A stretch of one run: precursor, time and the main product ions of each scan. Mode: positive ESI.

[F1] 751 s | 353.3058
353.3023   100%, 331.2968   14%, 331.1519   9%, 329.2474   8%, 329.1486   7%, 325.1745   7%, 319.3121   11%, 317.2492   9%, 313.2958   7%, 311.2260   16%, 295.2888   7%, 289.3287   7%, 268.2485   7%, 184.0748   8%, 155.1276   9%, 135.0002   9%, 131.0933   10%, 99.0699   9%

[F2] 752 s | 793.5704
793.5623   100%, 791.5942   7%, 791.3614   8%, 790.5754   10%, 640.4464   8%, 611.4972   7%, 605.4413   8%, 591.5560   6%, 519.2397   7%, 499.1577   6%, 403.3083   6%, 390.7815   6%, 293.1938   7%, 264.1637   8%, 217.0098   7%, 211.0963   8%, 184.0734   30%, 147.0918   7%

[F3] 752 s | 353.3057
353.3029   100%, 349.3103   11%, 343.3033   7%, 340.8812   6%, 338.3469   6%, 331.3014   15%, 313.2978   10%, 313.2178   6%, 311.2344   11%, 295.1841   7%, 266.0108   6%, 251.1378   6%, 219.0965   6%, 185.0753   9%, 167.1482   8%, 163.1483   8%, 151.1503   6%, 131.0888   7%

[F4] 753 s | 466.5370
466.5353   100%, 450.4422   10%, 427.3201   9%, 405.4175   11%, 402.3499   11%, 391.2618   10%, 381.3813   14%, 378.1855   16%, 339.2216   26%, 338.8926   11%, 338.1310   12%, 336.1759   20%, 329.2246   9%, 313.2389   14%, 294.3264   12%, 202.9644   11%, 135.0072   13%, 121.1012   11%

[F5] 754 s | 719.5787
719.5689   35%, 717.5842   20%, 716.5771   11%, 578.5455   15%, 577.5483   15%, 576.5425   10%, 575.5332   14%, 425.8362   11%, 424.2975   10%, 411.0993   10%, 408.2755   9%, 393.1852   9%, 374.1826   11%, 293.2553   11%, 284.2867   9%, 189.0109   9%, 185.0812   11%, 184.0724   100%

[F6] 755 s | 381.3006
381.2975   100%, 379.2348   4%, 366.3475   4%, 338.2076   4%, 337.3432   4%, 335.1621   4%, 316.3849   4%, 269.1031   4%, 229.1602   5%, 199.0271   4%, 190.0081   4%, 189.0054   4%, 176.9916   4%, 169.1041   5%, 163.1508   5%, 130.9988   5%, 122.0975   5%, 109.0993   5%

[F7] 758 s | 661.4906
661.4832   100%, 659.5155   7%, 613.0403   6%, 599.9837   6%, 527.4390   7%, 527.3751   7%, 405.1028   6%, 393.1691   6%, 366.2445   6%, 351.1834   6%, 321.2423   6%, 315.0764   6%, 288.8684   6%, 260.2321   6%, 195.0642   7%, 173.0764   7%, 147.1183   6%, 135.0025   10%

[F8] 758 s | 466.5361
466.5359   100%, 464.4136   9%, 464.3600   11%, 464.2035   6%, 409.2667   9%, 383.1747   12%, 381.3071   8%, 336.1793   8%, 296.0598   11%, 285.8793   12%, 269.9918   7%, 260.9485   7%, 242.2977   10%, 226.9451   10%, 184.8938   8%, 173.0816   7%, 158.9607   10%, 132.9890   11%

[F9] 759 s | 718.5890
718.5901   21%, 716.5998   16%, 716.5547   9%, 578.5599   15%, 577.5522   23%, 576.5643   8%, 575.5422   14%, 553.2276   7%, 496.3293   7%, 409.2691   8%, 276.9358   8%, 250.8601   8%, 186.0782   7%, 185.0780   13%, 184.0737   100%, 151.1526   8%, 124.9997   7%, 107.0799   7%

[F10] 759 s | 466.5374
466.5320   100%, 464.3379   31%, 464.2079   10%, 463.3293   9%, 451.3109   12%, 450.3601   12%, 436.2314   9%, 429.2844   8%, 423.7236   9%, 378.2123   9%, 365.2246   9%, 354.8629   8%, 327.3313   12%, 308.9948   9%, 270.9803   10%, 242.2830   13%, 226.1753   12%, 107.9673   10%

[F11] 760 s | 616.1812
616.1785   100%, 614.1694   44%, 613.4998   38%, 613.4280   25%, 601.3837   22%, 601.1689   25%, 558.1600   41%, 557.1649   32%, 555.1627   29%, 498.1526   44%, 403.2722   23%, 333.1321   25%, 282.1264   26%, 276.1945   27%, 270.9771   22%, 226.9512   24%, 216.9248   22%, 211.0963   23%

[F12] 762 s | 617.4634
617.4617   93%, 615.5363   37%, 566.3458   31%, 558.0344   45%, 557.1794   46%, 540.0031   75%, 539.3480   33%, 439.8384   32%, 433.9731   32%, 393.9663   100%, 368.9691   40%, 351.9724   32%, 308.9493   39%, 274.9392   29%, 269.9428   32%, 236.1631   32%, 216.9218   32%, 200.9534   30%

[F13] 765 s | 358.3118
358.3073   100%, 356.2948   5%, 342.2970   5%, 333.2701   7%, 332.3156   6%, 327.2160   5%, 316.2361   8%, 315.2334   5%, 301.2185   9%, 291.8798   6%, 288.1889   6%, 270.2698   6%, 267.2747   7%, 222.9336   8%, 218.8724   6%, 184.0735   18%, 135.0048   7%, 124.9975   7%

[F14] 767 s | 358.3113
356.3038   38%, 356.1310   68%, 342.3300   47%, 341.3091   48%, 323.7583   30%, 320.2265   57%, 288.9664   36%, 288.9157   29%, 284.2932   35%, 267.2909   28%, 267.2604   51%, 265.2606   50%, 264.2671   25%, 221.2253   54%, 185.0778   45%, 184.0716   100%, 140.9941   59%, 135.0024   29%

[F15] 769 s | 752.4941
752.4916   100%, 749.5047   11%, 709.5016   10%, 694.5131   22%, 611.5342   7%, 591.5566   8%, 589.5489   10%, 573.4861   7%, 572.5381   9%, 570.5162   16%, 408.8620   7%, 361.2834   7%, 289.0070   7%, 200.9516   17%, 184.0730   10%, 164.0078   11%, 148.0030   7%, 120.9708   7%

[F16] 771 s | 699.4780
699.4777   7%, 697.4777   8%, 567.7671   7%, 563.5356   9%, 563.4458   6%, 562.3174   7%, 561.5220   10%, 547.5174   8%, 479.1882   6%, 430.9188   6%, 427.8298   7%, 363.2411   7%, 320.8571   6%, 233.9204   6%, 226.9525   16%, 184.0741   100%, 149.0241   6%, 124.9974   6%

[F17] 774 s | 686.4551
686.4499   100%, 684.6848   3%, 684.4861   2%, 684.3880   2%, 683.5240   2%, 665.3319   3%, 641.6658   2%, 622.0364   3%, 617.5427   2%, 459.3497   2%, 414.1914   2%, 398.1293   2%, 349.2766   2%, 327.1117   2%, 226.9482   2%, 185.0695   2%, 184.0742   4%, 144.0734   3%

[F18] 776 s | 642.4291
642.4308   100%, 640.4094   3%, 574.4803   3%, 573.9796   2%, 467.3919   3%, 458.2851   2%, 406.2399   3%, 341.1680   3%, 336.9355   3%, 312.2956   3%, 284.9145   3%, 284.2802   3%, 283.2713   4%, 243.1580   3%, 211.0641   3%, 133.0847   5%, 124.0773   3%, 109.1006   3%

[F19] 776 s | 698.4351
665.9440   14%, 665.4496   30%, 664.9443   82%, 664.6559   16%, 664.4985   13%, 664.4395   100%, 663.8929   12%, 642.9544   12%, 642.4306   11%, 563.7175   12%, 561.5220   24%, 508.6030   15%, 406.9663   11%, 364.2825   11%, 241.0785   12%, 226.9551   24%, 184.0748   62%, 158.9677   12%

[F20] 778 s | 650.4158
650.4166   76%, 648.4816   21%, 648.0960   14%, 647.5341   20%, 639.4312   17%, 634.7495   15%, 620.9171   44%, 620.4128   100%, 620.0740   13%, 600.1755   13%, 579.9399   14%, 378.9443   13%, 375.9594   13%, 327.1584   13%, 283.2035   15%, 226.9476   13%, 200.9597   17%, 197.0755   13%

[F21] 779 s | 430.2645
430.2626   52%, 406.8889   4%, 396.3520   3%, 396.2887   8%, 395.3011   3%, 394.2771   20%, 387.2641   3%, 360.3044   6%, 359.3112   14%, 358.3080   100%, 303.2666   4%, 289.1931   6%, 243.0572   4%, 228.9491   3%, 227.9535   3%, 226.9522   20%, 158.9663   4%, 144.9801   4%

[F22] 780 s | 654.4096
651.4241   6%, 650.9025   6%, 631.9175   6%, 621.9197   11%, 621.4094   27%, 621.0436   5%, 620.9115   81%, 620.4076   100%, 618.3337   5%, 616.1582   7%, 598.8968   6%, 532.3682   8%, 385.3201   6%, 380.2622   7%, 351.1795   6%, 244.9784   6%, 184.8882   5%, 108.0975   5%

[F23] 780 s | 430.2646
430.2632   28%, 428.3775   10%, 396.2930   7%, 395.3028   6%, 394.2852   10%, 385.9729   7%, 360.3101   7%, 359.3107   8%, 358.3078   100%, 355.7330   7%, 345.2525   6%, 294.9489   11%, 250.8884   12%, 226.9511   34%, 216.0228   8%, 201.9475   7%, 158.9594   12%, 149.0435   13%

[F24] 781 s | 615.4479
615.4390   100%, 557.1586   26%, 555.3704   10%, 549.3117   10%, 531.3218   11%, 530.9182   10%, 424.4529   13%, 413.8756   11%, 346.2294   11%, 335.2238   11%, 331.1842   11%, 280.1575   10%, 209.1374   11%, 198.9496   12%, 182.0498   12%, 173.0764   13%, 150.1267   15%, 107.9672   12%

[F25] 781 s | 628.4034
628.3954   13%, 626.8450   8%, 625.8983   9%, 625.2864   8%, 598.8994   20%, 598.3956   100%, 493.1817   9%, 472.9095   8%, 421.3629   8%, 362.1843   8%, 296.9095   8%, 295.1119   8%, 292.1926   8%, 250.1828   8%, 232.1220   8%, 226.9480   9%, 189.1147   9%, 179.1613   8%

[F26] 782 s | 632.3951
630.5297   6%, 599.9038   6%, 599.3934   40%, 599.1550   6%, 598.8969   65%, 598.3980   100%, 576.3877   7%, 430.9128   8%, 385.3514   6%, 370.9325   6%, 362.9320   12%, 344.2327   6%, 336.9313   5%, 327.1943   6%, 226.9529   9%, 205.0876   7%, 173.0790   6%, 158.9632   5%

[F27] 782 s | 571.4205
571.4162   100%, 553.3070   10%, 432.8707   8%, 380.2778   10%, 369.3589   9%, 314.2467   10%, 298.3102   7%, 287.1458   8%, 276.1515   9%, 243.9454   8%, 232.1341   8%, 210.1084   10%, 184.8856   9%, 147.1206   8%, 136.1170   12%, 123.1155   8%, 119.0902   9%, 95.0837   10%

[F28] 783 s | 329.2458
329.2439   100%, 327.2843   5%, 327.2311   7%, 309.2430   4%, 304.2941   4%, 287.2909   5%, 286.2998   6%, 286.2764   10%, 285.2815   5%, 268.2717   6%, 245.8902   7%, 199.1658   4%, 185.0561   6%, 159.1113   5%, 138.1328   5%, 124.1090   5%

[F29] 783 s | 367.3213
367.3173   100%, 365.3026   11%, 365.2177   12%, 365.1323   61%, 364.2439   8%, 350.9670   10%, 329.2460   24%, 323.2286   9%, 323.2035   9%, 321.2922   8%, 285.2672   8%, 257.0858   10%, 252.8846   10%, 195.0891   8%, 167.9698   8%, 161.1335   8%, 151.1502   8%, 106.0752   11%

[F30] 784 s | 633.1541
633.1467   69%, 631.5386   29%, 631.4925   27%, 631.4422   16%, 631.3872   20%, 630.5367   100%, 630.4235   15%, 629.5349   35%, 599.4036   22%, 570.4947   14%, 359.1909   13%, 329.2426   72%, 317.1746   13%, 292.1951   47%, 283.2003   13%, 249.1912   24%, 238.2234   13%, 226.0615   14%

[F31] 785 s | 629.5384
629.5317   100%, 627.4325   9%, 627.2790   3%, 626.4495   3%, 609.9352   3%, 609.4373   4%, 598.8925   3%, 589.3074   3%, 576.3975   3%, 570.5052   8%, 569.5002   10%, 313.2704   3%, 293.2011   17%, 292.1987   75%, 270.2405   3%, 249.1930   14%, 173.0831   3%, 164.0672   3%

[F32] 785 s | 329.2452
329.2421   100%, 327.1831   5%, 327.1585   9%, 304.2866   5%, 303.2842   4%, 290.1620   4%, 287.2869   5%, 286.2805   14%, 284.1323   5%, 268.3333   6%, 268.2665   4%, 267.2097   5%, 261.1319   6%, 250.2554   6%, 226.1843   5%, 137.1336   6%, 135.1159   4%, 135.0048   4%

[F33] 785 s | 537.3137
537.3106   100%, 530.7214   7%, 494.2968   9%, 423.3107   9%, 393.3824   8%, 389.3626   9%, 327.1945   9%, 284.2900   8%, 278.0796   9%, 261.1448   7%, 243.2063   8%, 233.1147   7%, 231.1347   8%, 200.9562   7%, 172.8566   7%, 141.1289   9%, 137.1127   8%, 97.1030   9%

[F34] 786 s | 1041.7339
1041.7261   100%, 1016.6501   6%, 984.8639   5%, 977.3524   5%, 939.9758   5%, 731.3262   5%, 726.5637   5%, 555.1489   5%, 539.1772   7%, 524.4358   4%, 494.5622   4%, 465.2308   5%, 432.9913   5%, 373.1709   5%, 329.2410   5%, 301.2014   4%, 243.9487   6%, 200.9535   4%

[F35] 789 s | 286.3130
286.3112   100%, 284.2915   9%, 276.1548   10%, 268.3023   10%, 250.0823   9%, 239.1422   9%, 218.9138   8%, 217.8961   12%, 216.9160   10%, 215.1989   12%, 201.1851   12%, 165.0603   11%, 149.1336   8%, 134.9979   13%

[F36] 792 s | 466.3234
466.3178   100%, 453.0288   2%, 423.3220   4%, 407.3387   3%, 385.3320   3%, 334.0662   2%, 310.1887   2%, 296.3371   2%, 269.2336   3%, 255.1401   2%, 226.9548   2%, 221.9718   2%, 214.2568   2%, 172.0020   3%, 161.9708   2%, 137.0497   2%, 135.0061   2%, 128.9532   3%

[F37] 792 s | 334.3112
334.3074   100%, 330.8837   8%, 319.1483   13%, 317.2916   9%, 288.8819   7%, 287.0987   7%, 265.9618   12%, 226.9541   6%, 199.1097   14%, 154.1722   9%, 152.1378   6%, 150.1245   10%, 135.1042   8%

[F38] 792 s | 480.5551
478.3401   60%, 477.3908   38%, 464.4435   59%, 444.7981   50%, 441.3086   38%, 438.0787   46%, 437.2460   45%, 436.3559   67%, 342.8679   49%, 335.1474   43%, 332.0069   75%, 228.2692   47%, 226.9601   43%, 197.9740   61%, 187.1493   70%, 185.8855   44%, 135.0011   100%, 105.0671   54%

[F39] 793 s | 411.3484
411.3475   100%, 409.3455   10%, 409.1965   9%, 343.1701   11%, 341.2483   9%, 340.3629   14%, 334.3097   9%, 301.2046   9%, 300.1555   10%, 296.9095   11%, 287.2335   10%, 271.2489   8%, 216.9129   12%, 184.0774   8%, 175.9552   13%, 173.0816   8%, 150.1194   13%, 141.9860   12%

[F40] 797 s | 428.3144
426.3618   8%, 426.2961   8%, 413.2748   12%, 395.2854   12%, 389.3272   7%, 362.9197   9%, 362.3338   12%, 361.3253   29%, 360.3242   100%, 340.9287   7%, 229.0758   11%, 226.9501   58%, 216.9306   10%, 202.0325   17%, 185.0102   12%, 173.9993   13%, 172.0282   7%, 90.9743   8%

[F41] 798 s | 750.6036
748.6144   13%, 747.6175   9%, 747.5028   10%, 685.4140   11%, 609.5168   10%, 474.9373   8%, 414.2669   28%, 413.3497   11%, 413.2634   100%, 364.1909   11%, 360.3205   10%, 329.2027   10%, 301.1419   13%, 184.0701   23%, 173.0765   9%, 164.0057   14%, 135.0040   9%, 124.9441   13%

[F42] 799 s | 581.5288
581.5204   84%, 443.3598   18%, 355.3311   32%, 354.3357   100%, 337.3147   30%, 336.3212   33%, 310.3290   17%, 228.1935   20%, 225.9748   18%, 221.1958   22%, 219.2023   18%, 213.1252   16%, 193.1628   16%, 174.9509   17%, 152.1551   18%, 143.1052   17%, 141.1265   17%, 109.0986   32%

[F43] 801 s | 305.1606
305.1584   100%, 303.2947   9%, 289.1325   5%, 259.1227   7%, 216.1488   5%, 174.0965   8%, 151.9564   6%, 124.0892   7%

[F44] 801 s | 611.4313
611.4290   100%, 609.4117   19%, 609.3331   12%, 568.9872   15%, 541.2311   12%, 459.8919   12%, 439.3128   20%, 320.1556   13%, 297.1122   14%, 287.2305   12%, 270.9828   19%, 239.2377   12%, 227.2063   14%, 209.0456   14%, 200.9550   20%, 196.0997   14%, 150.1270   17%, 95.0897   24%

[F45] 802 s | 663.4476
663.4469   100%, 661.4484   25%, 539.8800   12%, 489.3316   12%, 420.8815   13%, 407.1905   13%, 361.2083   13%, 352.9089   12%, 341.2119   12%, 339.1894   14%, 316.2365   14%, 309.2749   14%, 291.1561   15%, 247.2047   14%, 188.0736   12%, 181.0846   12%, 150.1252   20%, 131.0888   14%

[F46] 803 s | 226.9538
225.1381   37%, 210.1173   55%, 208.1688   46%, 184.9832   25%, 184.2066   100%, 184.0992   31%, 170.1566   35%, 167.1456   33%, 158.9609   79%, 145.9596   38%, 134.0977   52%, 130.9544   22%, 129.9724   42%, 118.9668   40%, 116.9715   48%, 114.1327   62%, 111.1188   42%, 109.1036   30%

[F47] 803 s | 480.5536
480.5513   100%, 478.3421   8%, 477.3652   9%, 461.3654   7%, 451.8186   7%, 421.8946   7%, 415.3795   7%, 398.8287   7%, 307.1820   8%, 296.9030   7%, 292.9146   7%, 287.9595   8%, 266.9496   8%, 256.3049   7%, 242.2855   8%, 181.0257   9%, 150.9815   12%, 128.1411   8%

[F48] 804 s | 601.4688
601.4659   100%, 599.2334   2%, 598.6343   1%, 598.4789   1%, 598.4161   2%, 597.3885   2%, 484.8512   1%, 475.3105   1%, 441.3005   1%, 412.2540   2%, 380.9498   1%, 317.1642   2%, 310.1854   2%, 303.1975   2%, 259.9434   2%, 217.1036   2%, 200.9487   1%, 190.9254   1%

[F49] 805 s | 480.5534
480.5495   100%, 478.3304   11%, 477.2910   9%, 441.2880   7%, 437.3503   8%, 413.3293   16%, 364.1605   10%, 344.8646   8%, 322.2455   8%, 271.3307   7%, 248.1661   8%, 186.0783   8%, 159.9635   10%, 158.9683   12%, 148.9343   9%, 143.0148   8%, 135.0037   9%, 109.1035   8%

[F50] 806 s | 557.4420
557.4368   100%, 555.4371   2%, 555.3627   2%, 554.6420   2%, 489.2386   1%, 354.8927   1%, 352.8972   2%, 336.9319   2%, 333.9498   2%, 288.9597   2%, 270.9737   2%, 238.0753   2%, 226.9481   3%, 218.9204   2%, 200.9518   2%, 177.0498   2%, 139.0419   2%, 134.9981   2%

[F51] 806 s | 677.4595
609.8120   49%, 499.4332   54%, 481.8578   47%, 474.9428   63%, 418.8217   49%, 406.9393   80%, 391.1669   46%, 361.2669   52%, 359.2208   50%, 343.1897   62%, 270.9746   78%, 264.9210   50%, 252.8751   47%, 252.1509   52%, 211.9645   56%, 200.9523   100%, 197.0789   47%, 141.0957   64%

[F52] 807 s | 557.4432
557.4353   100%, 554.5626   2%, 554.3754   2%, 546.8240   2%, 495.5670   2%, 423.9243   2%, 423.8505   2%, 385.3477   2%, 372.9035   2%, 353.8991   2%, 273.1731   2%, 252.8721   3%, 226.9587   4%, 216.9279   3%, 200.9562   2%, 200.0403   2%, 184.9804   3%, 150.1292   3%

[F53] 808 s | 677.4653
675.4728   41%, 675.4293   46%, 540.8997   80%, 496.0190   42%, 489.3622   39%, 474.9199   42%, 421.2178   54%, 309.1136   42%, 305.8680   40%, 270.9803   86%, 265.9684   54%, 252.8784   38%, 226.9617   40%, 200.9525   69%, 158.9687   38%, 155.1003   46%, 135.0032   100%, 91.0540   46%

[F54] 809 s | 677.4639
677.4593   100%, 675.4708   4%, 675.4334   4%, 505.3537   5%, 489.3515   8%, 468.3742   5%, 467.3751   8%, 421.2192   6%, 406.9416   5%, 404.9080   7%, 359.2264   3%, 306.2096   4%, 211.0922   6%, 200.9507   5%, 195.0962   4%, 155.1040   5%, 125.0990   3%, 109.1036   3%

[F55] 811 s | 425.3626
425.3617   100%, 423.2738   10%, 422.3244   8%, 384.8485   11%, 354.6798   10%, 327.8109   10%, 301.2294   9%, 271.9317   8%, 270.9742   9%, 220.9328   8%, 218.9170   8%, 201.1682   8%, 201.0553   13%, 189.1616   11%, 182.0904   10%, 135.1068   11%, 135.0041   26%, 105.0693   11%

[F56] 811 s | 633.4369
633.4364   100%, 631.6188   13%, 631.4879   17%, 631.4303   46%, 586.5287   18%, 579.4316   19%, 554.3574   13%, 498.9762   13%, 439.8725   14%, 430.9059   22%, 349.2102   13%, 281.2384   16%, 256.9300   13%, 238.2140   23%, 227.9528   17%, 226.9512   55%, 158.9702   26%, 152.0670   13%

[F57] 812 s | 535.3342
535.3323   100%, 533.3203   14%, 532.8516   13%, 532.3487   21%, 495.3376   11%, 385.9034   13%, 367.1370   11%, 362.9240   12%, 329.2466   14%, 287.1532   13%, 284.2916   12%, 265.9623   12%, 244.8451   11%, 226.0530   13%, 219.1791   14%, 177.1217   12%, 158.9686   12%, 135.0097   11%

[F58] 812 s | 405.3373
387.1206   39%, 385.3484   76%, 367.3391   50%, 362.3268   100%, 337.1059   53%, 279.1464   50%, 270.9742   86%, 252.8915   55%, 252.8693   62%, 221.0748   43%, 202.9929   39%, 184.8887   52%, 184.0751   39%, 177.1243   60%, 146.9906   45%, 135.0033   94%, 132.9847   66%, 105.0714   50%

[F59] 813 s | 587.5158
587.5107   20%, 386.8773   3%, 338.2373   3%, 312.9926   4%, 294.1252   3%, 251.1800   15%, 250.1775   100%, 200.9424   4%, 106.9545   4%

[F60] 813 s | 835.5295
833.6675   5%, 832.5551   4%, 699.8759   4%, 686.4399   4%, 685.4376   6%, 663.4860   3%, 633.4055   4%, 631.5587   5%, 566.8913   4%, 400.8864   3%, 338.9624   4%, 253.0338   4%, 184.0745   21%, 175.1249   6%, 174.0809   16%, 173.0788   100%, 146.9817   8%, 122.0735   4%

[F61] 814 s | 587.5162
587.5100   11%, 585.4993   5%, 584.4130   5%, 341.2159   4%, 317.2177   4%, 303.1875   6%, 300.9082   6%, 260.9265   4%, 251.1819   26%, 250.1782   100%, 244.9883   4%, 243.9498   5%, 216.9192   5%, 215.1787   4%, 208.9105   5%, 150.1245   5%, 129.9884   4%, 107.0863   4%

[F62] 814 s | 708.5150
708.5085   62%, 665.4891   14%, 664.4600   27%, 663.4548   58%, 607.3955   27%, 565.5543   12%, 563.5382   15%, 552.3331   29%, 551.3303   45%, 496.2664   29%, 495.2672   100%, 440.2083   14%, 439.2070   26%, 383.1325   21%, 340.2167   12%, 184.0750   14%, 136.0081   11%, 125.0066   14%

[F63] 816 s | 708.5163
708.5101   100%, 706.5334   17%, 705.5635   18%, 665.4507   15%, 664.4547   20%, 663.4484   64%, 608.3931   15%, 607.3940   21%, 565.5526   17%, 564.5405   45%, 563.5350   19%, 553.3331   15%, 552.3312   19%, 551.3328   51%, 496.2682   37%, 495.2664   47%, 439.1983   28%, 184.0790   20%

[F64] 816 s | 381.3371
381.3352   100%, 379.2898   6%, 367.3659   7%, 363.2047   7%, 361.3260   6%, 353.1224   8%, 343.2299   8%, 328.6763   7%, 296.3310   7%, 259.9663   7%, 250.1582   6%, 227.1345   7%, 222.1681   7%, 175.9530   8%, 175.0565   7%, 158.9640   10%, 121.0992   8%, 107.9634   10%

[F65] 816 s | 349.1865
349.1841   100%, 347.2457   10%, 336.1873   9%, 334.1543   5%, 317.3207   10%, 264.2709   7%, 184.0751   10%

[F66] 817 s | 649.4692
649.4630   100%, 647.5546   8%, 647.4392   29%, 646.9251   10%, 609.3806   8%, 579.4350   8%, 489.3539   9%, 478.3549   10%, 477.3623   10%, 467.3893   10%, 402.2942   9%, 393.2282   9%, 309.9894   8%, 244.9228   9%, 226.9616   8%, 137.0965   9%, 111.0853   8%, 107.9713   9%

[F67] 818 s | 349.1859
349.1837   100%, 347.3011   11%, 308.2504   11%, 307.6881   16%, 264.2740   7%, 236.9225   15%

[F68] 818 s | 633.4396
633.4307   100%, 631.5003   24%, 631.4430   14%, 475.3405   19%, 467.3706   19%, 461.3183   14%, 453.3632   13%, 430.9520   13%, 362.9252   21%, 355.2096   12%, 326.9102   14%, 158.9659   20%, 155.1103   18%, 141.0935   14%, 135.0049   14%, 119.9563   13%, 95.0838   12%, 90.9819   13%

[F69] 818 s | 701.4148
701.4106   55%, 699.5691   12%, 699.5148   11%, 633.4401   27%, 618.8491   10%, 565.9197   10%, 564.5469   54%, 563.5397   100%, 562.5200   16%, 374.2788   12%, 333.2085   11%, 331.1918   11%, 308.2937   18%, 233.1725   11%, 226.9521   13%, 189.1395   10%, 184.0728   56%, 107.9673   10%

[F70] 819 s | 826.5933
823.5032   6%, 687.4230   9%, 686.4357   7%, 685.4318   8%, 649.6406   6%, 648.6450   9%, 566.8860   7%, 513.4063   6%, 282.2782   8%, 184.0748   6%, 165.1466   13%, 164.9189   6%, 164.1794   6%, 164.1443   100%, 162.1294   10%, 158.9651   5%, 136.1055   6%, 134.0976   11%

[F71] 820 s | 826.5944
824.5410   5%, 692.8322   5%, 687.4383   6%, 686.4361   14%, 649.6046   6%, 614.1543   5%, 556.3729   5%, 453.5245   6%, 228.1579   5%, 217.1240   6%, 186.9860   5%, 184.0755   5%, 165.1463   12%, 164.1432   100%, 161.1080   10%, 146.9831   5%, 135.1095   5%, 120.0914   6%

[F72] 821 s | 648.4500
648.4539   100%, 645.4420   32%, 580.4414   21%, 514.7866   23%, 511.9413   29%, 493.2214   21%, 490.3632   29%, 489.3597   35%, 438.8745   23%, 393.2228   23%, 385.7150   29%, 379.9220   22%, 371.2468   23%, 361.2099   21%, 359.2344   31%, 276.8958   21%, 200.9504   24%, 135.0043   28%

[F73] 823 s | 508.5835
508.5807   100%, 506.4673   10%, 465.3630   9%, 451.8183   10%, 448.8999   9%, 384.3092   10%, 306.9028   11%, 304.9708   11%, 302.9792   11%, 287.1546   14%, 271.3309   12%, 270.3189   10%, 265.9651   11%, 256.2969   9%, 244.9879   10%, 244.9536   9%, 229.1571   12%, 226.9541   10%

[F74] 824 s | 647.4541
647.4453   100%, 645.4533   9%, 645.3782   11%, 476.3354   13%, 475.3406   13%, 413.2773   7%, 391.2071   17%, 361.2310   8%, 336.9318   9%, 286.2263   6%, 285.1801   7%, 243.9426   7%, 237.1124   6%, 173.1227   8%, 161.1135   7%, 155.1115   7%, 107.9612   9%, 95.0858   11%

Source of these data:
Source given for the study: mixed oral bacterial isolates
Mass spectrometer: maXis
Material: biofilm extract
Project: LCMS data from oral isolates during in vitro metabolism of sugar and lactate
